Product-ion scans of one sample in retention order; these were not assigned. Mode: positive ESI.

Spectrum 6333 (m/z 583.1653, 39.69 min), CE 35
[403.209,724]
[420.732,211]
[421.389,424]
[491.067,214]
[529.340,222]
[539.078,300]
[549.921,366]
[564.353,669]
[565.200,999]
[566.427,252]

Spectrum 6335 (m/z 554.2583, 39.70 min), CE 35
[161.059,258]
[217.162,176]
[311.184,774]
[323.265,586]
[341.178,999]
[359.114,218]
[473.229,358]
[490.427,191]
[491.085,968]
[536.244,204]

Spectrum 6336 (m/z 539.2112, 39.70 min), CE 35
[358.994,186]
[363.218,114]
[377.168,474]
[383.320,123]
[395.363,123]
[463.310,153]
[495.282,256]
[507.520,377]
[520.070,245]
[521.291,999]

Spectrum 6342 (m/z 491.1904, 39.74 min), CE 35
[160.986,654]
[163.048,999]
[187.124,247]
[217.146,285]
[311.166,779]
[323.181,958]
[341.196,470]
[425.245,178]
[455.222,678]
[473.368,535]

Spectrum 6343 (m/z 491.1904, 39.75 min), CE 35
[161.082,562]
[163.029,999]
[187.160,307]
[217.079,339]
[311.178,468]
[323.211,697]
[341.175,559]
[455.127,485]
[473.210,725]
[474.317,256]

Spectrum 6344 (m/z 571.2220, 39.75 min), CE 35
[231.060,313]
[323.154,207]
[359.071,384]
[377.152,999]
[395.171,219]
[407.137,236]
[424.747,233]
[535.095,309]
[552.477,442]
[553.386,881]

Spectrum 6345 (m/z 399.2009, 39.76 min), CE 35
[177.109,18]
[195.047,43]
[341.029,23]
[353.342,91]
[355.281,68]
[363.045,38]
[376.877,19]
[381.161,999]
[382.108,19]
[389.717,25]

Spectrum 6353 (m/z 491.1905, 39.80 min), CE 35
[161.006,494]
[163.104,999]
[175.042,172]
[187.001,165]
[217.059,209]
[311.105,732]
[323.198,733]
[341.127,425]
[455.347,538]
[473.394,691]

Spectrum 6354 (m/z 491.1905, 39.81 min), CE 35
[161.082,832]
[163.016,999]
[217.156,270]
[311.199,715]
[323.161,938]
[324.159,271]
[341.060,572]
[455.272,297]
[473.141,599]
[474.329,276]

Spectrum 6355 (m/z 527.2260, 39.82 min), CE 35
[311.286,56]
[323.246,76]
[341.199,178]
[347.085,87]
[365.261,298]
[462.207,69]
[483.361,51]
[491.033,999]
[492.031,190]
[509.226,219]

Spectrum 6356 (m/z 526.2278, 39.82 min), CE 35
[311.054,88]
[323.233,66]
[341.052,167]
[365.184,90]
[473.224,124]
[490.438,311]
[491.083,999]
[507.437,121]
[508.367,150]
[514.853,71]

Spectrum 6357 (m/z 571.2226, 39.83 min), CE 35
[231.108,380]
[358.804,413]
[376.833,887]
[377.439,335]
[394.982,508]
[505.210,286]
[534.909,903]
[552.642,943]
[553.362,999]
[562.049,332]

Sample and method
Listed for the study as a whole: Petroselinum crispum, blank sample
MS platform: LTQ-FT (Thermo Fisher Scientific)
Run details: organism: Petroselinum crispum; tissue: root; cultivar: Paramount; treatment: cultivation shelf grown, 15N labeled
Study: LC-MS analysis of parsley
Repository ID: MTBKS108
